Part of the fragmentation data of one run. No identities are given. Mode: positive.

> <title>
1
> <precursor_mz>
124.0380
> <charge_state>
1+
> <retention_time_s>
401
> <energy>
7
# mz  RA [%]
106.0263  2
122.0206  1
124.0377  100

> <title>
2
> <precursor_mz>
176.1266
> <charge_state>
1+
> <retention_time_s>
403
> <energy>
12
# mz  RA [%]
103.0514  8
104.0684  5
112.0719  4
115.0184  3
117.0179  4
119.0573  2
120.0778  4
131.0172  2
133.0300  4
135.0096  7
140.1051  10
145.0268  2
147.0423  3
158.0810  8
158.1105  7
159.0474  6
176.1268  100

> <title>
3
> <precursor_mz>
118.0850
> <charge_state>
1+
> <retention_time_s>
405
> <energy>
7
# mz  RA [%]
118.0850  100

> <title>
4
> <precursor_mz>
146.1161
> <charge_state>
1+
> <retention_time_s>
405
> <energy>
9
# mz  RA [%]
101.0530  2
102.0533  3
102.0884  2
119.0399  2
127.0852  1
128.0708  3
128.1036  2
146.1155  100

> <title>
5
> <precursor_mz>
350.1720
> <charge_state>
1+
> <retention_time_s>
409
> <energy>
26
# mz  RA [%]
127.0386  6
128.1050  26
142.1201  15
170.1164  11
188.1266  100
189.1270  6
265.1174  7
279.1339  6
350.1724  22

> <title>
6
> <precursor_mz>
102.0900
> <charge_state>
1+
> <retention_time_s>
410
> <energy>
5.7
# mz  RA [%]
102.0500  15
102.0896  100
102.1269  36

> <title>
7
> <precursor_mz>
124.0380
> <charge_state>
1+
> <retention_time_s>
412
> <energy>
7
# mz  RA [%]
106.0281  7
122.0205  2
124.0381  100

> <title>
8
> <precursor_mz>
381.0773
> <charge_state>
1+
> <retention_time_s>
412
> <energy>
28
# mz  RA [%]
100.0758  91
102.0532  54
104.0686  59
113.1066  53
115.0859  78
115.1268  43
127.0856  80
129.1003  49
133.0859  81
137.0118  51
142.1073  41
143.0798  100
159.0442  75
167.1151  74
169.0957  73
170.1273  68
202.0520  44
202.0860  43
223.1599  55
238.1102  72
244.1119  44
265.1217  56
266.1017  71
266.1363  48
276.1996  41
321.1465  48
344.1620  47
379.1200  65

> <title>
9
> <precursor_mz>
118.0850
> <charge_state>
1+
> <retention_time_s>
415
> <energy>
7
# mz  RA [%]
117.0473  2
118.0845  100

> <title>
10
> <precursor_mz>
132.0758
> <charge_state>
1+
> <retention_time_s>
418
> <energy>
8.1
# mz  RA [%]
132.0755  100
132.1277  1

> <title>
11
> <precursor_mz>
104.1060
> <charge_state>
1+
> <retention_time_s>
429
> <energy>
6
# mz  RA [%]
104.0694  1
104.1053  100

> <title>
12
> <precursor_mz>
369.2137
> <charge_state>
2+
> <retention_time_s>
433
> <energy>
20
# mz  RA [%]
113.1062  22
114.1016  21
115.0861  15
128.0685  16
135.0096  13
143.0787  14
155.6110  9
157.0955  17
158.1300  29
162.1322  10
202.0873  25
205.0641  11
222.0697  11
238.1076  38
266.1026  50
267.1031  16
281.1489  40
282.1534  12
286.1859  10
331.1445  9
332.1604  29
350.1719  46
351.1723  13
351.2038  36
352.1812  9
367.1161  100
367.2142  10
369.2135  46

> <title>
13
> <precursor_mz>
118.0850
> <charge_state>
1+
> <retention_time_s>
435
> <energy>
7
# mz  RA [%]
118.0849  100
118.1167  1
118.4462  2

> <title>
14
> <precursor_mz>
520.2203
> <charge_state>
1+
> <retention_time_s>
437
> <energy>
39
# mz  RA [%]
104.0694  100
119.0847  5

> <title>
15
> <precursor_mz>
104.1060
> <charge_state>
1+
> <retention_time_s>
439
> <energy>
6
# mz  RA [%]
104.1054  100

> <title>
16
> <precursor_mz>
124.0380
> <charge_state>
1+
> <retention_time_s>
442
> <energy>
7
# mz  RA [%]
106.0283  1
109.0640  1
110.0645  2
124.0380  100

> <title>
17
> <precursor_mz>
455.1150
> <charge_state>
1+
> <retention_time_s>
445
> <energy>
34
# mz  RA [%]
112.0846  24
112.0984  19
113.1037  25
114.0889  20
115.0869  58
124.0369  29
130.1297  33
142.0858  27
143.1181  33
144.0987  22
155.0782  44
156.0834  34
158.1274  18
169.0936  17
193.1419  16
197.1359  26
199.1510  19
201.1676  17
202.0874  21
210.1104  18
238.1089  100
246.1294  19
257.1058  17
266.1049  31
273.1033  21
333.2164  24
418.2528  17
453.1546  31

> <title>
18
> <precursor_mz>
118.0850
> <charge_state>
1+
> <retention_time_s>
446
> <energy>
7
# mz  RA [%]
117.0027  2
118.0413  2
118.0844  100
118.1324  1

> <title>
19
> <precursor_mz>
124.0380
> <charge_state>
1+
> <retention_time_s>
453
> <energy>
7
# mz  RA [%]
107.0562  7
124.0379  100

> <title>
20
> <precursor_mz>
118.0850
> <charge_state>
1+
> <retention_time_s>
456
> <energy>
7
# mz  RA [%]
116.9990  3
117.0297  2
118.0334  2
118.0599  4
118.0850  100
118.1210  3

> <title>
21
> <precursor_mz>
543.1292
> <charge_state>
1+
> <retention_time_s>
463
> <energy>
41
# mz  RA [%]
104.0684  47
123.0807  36
130.1058  60
137.0689  37
139.0830  60
140.1140  50
141.1022  63
143.0783  45
152.1083  41
161.0962  46
166.0809  54
184.0505  61
195.1462  58
201.0525  35
209.1364  47
214.1181  33
238.1094  52
240.1020  43
265.1702  33
282.1466  36
317.1697  34
337.2008  32
343.0843  48
361.1924  37
406.1623  100
448.3136  32
475.1898  32
541.1734  53

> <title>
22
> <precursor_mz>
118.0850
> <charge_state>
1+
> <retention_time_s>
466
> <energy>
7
# mz  RA [%]
117.0033  3
117.0592  1
118.0849  100

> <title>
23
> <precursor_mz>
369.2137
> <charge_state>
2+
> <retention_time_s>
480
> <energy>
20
# mz  RA [%]
100.0753  19
110.0574  15
113.1066  31
114.1009  22
115.0854  30
141.1005  25
142.0859  16
144.0654  17
157.0956  27
158.1267  67
186.0793  16
202.0868  17
238.1073  75
239.1100  17
265.1187  54
266.1026  100
267.1060  21
281.1495  66
282.1544  23
322.1803  15
331.1416  19
332.1598  21
334.1129  15
350.1729  67
351.2008  81
352.2042  16
367.2316  19
369.2129  56

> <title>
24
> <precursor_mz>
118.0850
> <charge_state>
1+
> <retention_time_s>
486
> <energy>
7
# mz  RA [%]
104.0631  2
118.0852  100

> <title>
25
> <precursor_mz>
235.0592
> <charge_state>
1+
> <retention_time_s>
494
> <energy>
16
# mz  RA [%]
101.0215  8
102.0548  39
105.0323  11
106.0839  11
108.0449  11
112.0363  8
113.0659  11
114.0510  14
116.0673  8
122.0590  7
124.0723  6
127.0371  16
131.0533  14
143.0560  19
144.0614  35
154.0841  6
159.0441  12
161.0665  5
170.0806  12
176.0876  18
181.1422  9
188.0586  7
188.0888  36
188.1265  9
194.9709  7
216.0845  22
217.0505  24
235.0583  100

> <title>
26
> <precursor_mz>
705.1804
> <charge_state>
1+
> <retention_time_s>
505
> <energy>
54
# mz  RA [%]
111.0897  47
126.1018  19
134.0038  27
141.1022  12
142.1045  12
143.0785  26
159.1308  24
164.0995  19
169.0969  17
173.0788  90
184.0705  100
186.0742  35
186.1213  24
192.0640  51
202.0857  30
260.0626  37
266.1004  52
266.1920  49
319.1211  19
352.1827  26
371.2474  8
385.1532  30
543.1335  10
687.3329  17
702.3746  11
702.4669  27
703.2332  17
705.1797  93

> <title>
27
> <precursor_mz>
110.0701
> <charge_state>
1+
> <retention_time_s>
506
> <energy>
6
# mz  RA [%]
110.0697  100

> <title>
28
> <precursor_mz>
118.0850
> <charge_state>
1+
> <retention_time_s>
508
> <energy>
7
# mz  RA [%]
115.0523  2
118.0849  100

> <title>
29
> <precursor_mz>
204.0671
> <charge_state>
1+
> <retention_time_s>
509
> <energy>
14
# mz  RA [%]
101.0044  10
103.0201  39
104.0152  6
104.9942  5
107.0099  5
124.0455  5
129.0347  8
130.0368  4
131.0142  41
141.0345  14
142.0346  4
146.0238  6
147.0464  7
148.0365  11
158.0608  6
159.0445  100
159.0737  7
160.0458  8
175.0354  6
176.0737  5
186.0715  8
186.0975  5
204.0656  20

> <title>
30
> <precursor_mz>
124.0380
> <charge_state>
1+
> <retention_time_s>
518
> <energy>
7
# mz  RA [%]
104.9978  2
106.0280  3
124.0378  100

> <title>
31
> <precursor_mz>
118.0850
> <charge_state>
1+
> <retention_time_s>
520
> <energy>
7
# mz  RA [%]
103.0516  2
118.0849  100

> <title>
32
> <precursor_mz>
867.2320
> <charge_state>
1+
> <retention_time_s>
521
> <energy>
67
# mz  RA [%]
113.1067  52
127.0814  59
129.0672  50
141.0981  47
143.0783  64
149.0817  77
155.0800  45
157.0096  79
157.0945  96
182.1240  44
196.8818  50
198.1201  47
246.0529  46
265.1362  50
275.0606  83
286.1057  43
336.1116  63
360.1273  47
365.0278  43
474.2056  50
513.2447  47
532.2580  50
615.2833  49
703.1963  100
844.2546  56
846.4694  82
865.2371  66
867.2243  47

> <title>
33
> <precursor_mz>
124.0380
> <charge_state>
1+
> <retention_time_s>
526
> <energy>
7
# mz  RA [%]
106.0248  3
107.0562  1
124.0379  100

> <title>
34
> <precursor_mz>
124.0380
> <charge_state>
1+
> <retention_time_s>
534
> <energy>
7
# mz  RA [%]
109.0400  2
124.0376  100

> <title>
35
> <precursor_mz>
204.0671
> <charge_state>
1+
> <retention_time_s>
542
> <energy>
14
# mz  RA [%]
101.0126  7
102.0026  6
102.0779  5
103.0204  85
116.0141  8
116.9990  5
117.0364  6
129.0355  4
130.0310  8
130.9932  7
131.0143  75
141.0351  34
145.0933  7
147.0436  9
148.0405  10
158.0801  10
159.0458  100
160.0256  11
160.0470  7
160.1154  9
176.0697  8
177.0733  7
185.1404  14
186.0735  7
198.1894  6
204.0668  78

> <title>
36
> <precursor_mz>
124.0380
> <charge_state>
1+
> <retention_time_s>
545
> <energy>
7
# mz  RA [%]
106.0247  4
108.0422  2
108.0867  4
109.0763  2
124.0379  100

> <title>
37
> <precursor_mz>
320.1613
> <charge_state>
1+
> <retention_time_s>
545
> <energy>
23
# mz  RA [%]
100.0468  2
100.0741  2
102.0527  2
111.0895  2
112.0756  2
116.0666  2
122.0016  2
124.0854  3
125.0943  17
126.1000  5
127.0861  4
128.0705  2
131.0854  3
135.0092  2
138.1023  5
140.1155  3
147.0424  3
202.0863  3
217.0950  2
221.1712  2
238.1116  5
241.1556  2
277.1151  2
279.1331  2
284.1408  5
301.1188  2
302.1512  6
320.1617  100

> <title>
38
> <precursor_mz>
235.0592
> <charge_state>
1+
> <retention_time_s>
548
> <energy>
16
# mz  RA [%]
102.0532  7
109.0254  10
110.0633  12
121.0784  8
123.0769  6
134.1142  8
135.0087  19
152.0444  5
155.0675  20
156.0966  10
157.0814  7
160.1311  3
161.0653  14
170.0764  14
174.0691  10
176.0598  3
186.0767  3
188.0741  5
188.0931  13
189.0598  11
192.0737  11
207.0926  5
217.0511  5
217.0882  11
218.0617  2
218.1002  9
235.0596  100

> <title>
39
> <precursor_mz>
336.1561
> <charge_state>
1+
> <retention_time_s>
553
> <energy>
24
# mz  RA [%]
101.0770  6
102.0505  8
115.0860  8
121.0313  4
127.0847  14
134.0925  4
135.0101  13
150.0883  4
159.0448  12
182.9560  4
191.0147  4
194.9758  4
197.1261  7
198.1223  5
202.0865  11
204.0663  4
229.0951  9
238.1093  5
259.0638  5
259.1424  4
261.0582  6
262.1007  4
265.1199  68
266.1021  8
266.1208  10
302.1507  4
321.1438  8
336.1563  100

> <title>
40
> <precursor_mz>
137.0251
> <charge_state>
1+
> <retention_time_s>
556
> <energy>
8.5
# mz  RA [%]
108.0756  4
109.0266  1
109.0649  4
110.0323  3
110.0570  5
111.0552  2
119.0152  7
119.0314  20
120.0359  5
121.0378  7
137.0247  100

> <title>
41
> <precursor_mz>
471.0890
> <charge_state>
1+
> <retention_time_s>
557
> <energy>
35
# mz  RA [%]
103.0516  64
109.0264  44
112.0745  46
127.0102  68
127.0251  67
128.0880  59
143.0813  45
144.0839  61
159.0461  49
160.0964  64
162.0643  44
164.0795  63
166.0845  100
212.1546  91
213.0528  74
214.1718  50
222.0405  63
228.1556  46
238.1061  61
245.0112  61
249.0743  55
257.0498  49
265.1873  47
266.1014  85
267.1072  91
308.1490  61
310.1700  47
469.3323  48

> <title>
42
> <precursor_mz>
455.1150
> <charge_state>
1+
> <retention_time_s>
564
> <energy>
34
# mz  RA [%]
100.0760  35
113.0919  30
113.1067  63
115.0859  100
120.0751  28
126.0775  34
128.0859  30
143.0758  31
155.0816  42
156.0663  34
169.0973  45
170.1255  45
171.1100  37
180.9019  31
198.1190  32
217.0471  25
235.0603  63
236.0610  30
238.1090  95
240.1112  30
242.0508  43
265.1192  27
266.1020  76
291.1324  25
323.1730  26
411.1080  33
420.0926  28
455.1147  81

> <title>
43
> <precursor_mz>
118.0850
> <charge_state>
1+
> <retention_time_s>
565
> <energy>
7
# mz  RA [%]
116.9992  38
117.0699  2
118.0017  6
118.0281  3
118.0847  100

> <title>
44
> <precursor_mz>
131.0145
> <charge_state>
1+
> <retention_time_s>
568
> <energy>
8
# mz  RA [%]
100.0298  3
101.0058  5
103.0164  3
103.0548  4
104.0152  4
104.9980  5
113.0044  60
114.0082  8
114.9984  4
115.0222  4
116.0593  6
129.0369  4
131.0139  100

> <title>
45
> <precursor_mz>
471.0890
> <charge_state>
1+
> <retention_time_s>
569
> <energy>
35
# mz  RA [%]
107.0490  40
112.0351  44
113.1050  51
116.0872  48
119.0839  56
121.0291  45
124.0370  40
127.0835  46
129.0988  58
140.0370  43
140.9658  60
141.0651  54
143.0794  100
144.0827  47
159.0869  41
163.1215  93
166.0941  42
198.1201  52
198.9160  58
200.1400  44
225.1168  37
239.1092  37
266.1011  78
267.1062  51
271.1549  38
291.1327  38
321.1273  34
443.1816  35

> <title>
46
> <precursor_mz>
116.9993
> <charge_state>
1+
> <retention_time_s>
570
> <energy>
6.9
# mz  RA [%]
100.1099  5
116.9992  100

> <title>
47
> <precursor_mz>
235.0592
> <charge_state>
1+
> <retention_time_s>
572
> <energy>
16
# mz  RA [%]
119.0572  2
138.9469  2
156.0052  2
159.0430  4
160.0506  2
168.0658  3
180.1031  2
183.0973  5
199.0279  2
216.9753  7
217.0468  3
235.0585  100

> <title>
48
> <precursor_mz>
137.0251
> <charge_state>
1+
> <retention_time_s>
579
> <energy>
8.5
# mz  RA [%]
110.0328  6
118.0639  16
118.9205  11
119.0156  16
122.0320  4
137.0249  100

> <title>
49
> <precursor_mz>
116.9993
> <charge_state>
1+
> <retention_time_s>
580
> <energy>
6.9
# mz  RA [%]
104.0613  2
116.9992  100

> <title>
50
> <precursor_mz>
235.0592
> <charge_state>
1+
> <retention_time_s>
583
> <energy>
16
# mz  RA [%]
103.0558  2
105.0353  4
121.0606  9
126.0542  4
141.1022  5
144.0425  5
148.0827  10
151.0814  10
152.0683  7
156.9592  2
174.9716  4
216.0733  6
217.2253  2
235.0571  100

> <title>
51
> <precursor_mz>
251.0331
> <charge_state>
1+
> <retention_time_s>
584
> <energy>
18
# mz  RA [%]
104.1063  60
105.1141  7
114.1255  6
120.0637  5
132.1011  5
162.0527  4
172.0624  4
196.9635  8
204.0765  6
206.0517  5
220.9693  4
223.9742  100
232.0765  5
233.0421  6
233.0793  5

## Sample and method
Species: Homo sapiens
Instrument: Agilent 6550 QTOF
Method: HILIC positive mode
Material: follicular fluid
Clinical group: unexplained infertility
Sample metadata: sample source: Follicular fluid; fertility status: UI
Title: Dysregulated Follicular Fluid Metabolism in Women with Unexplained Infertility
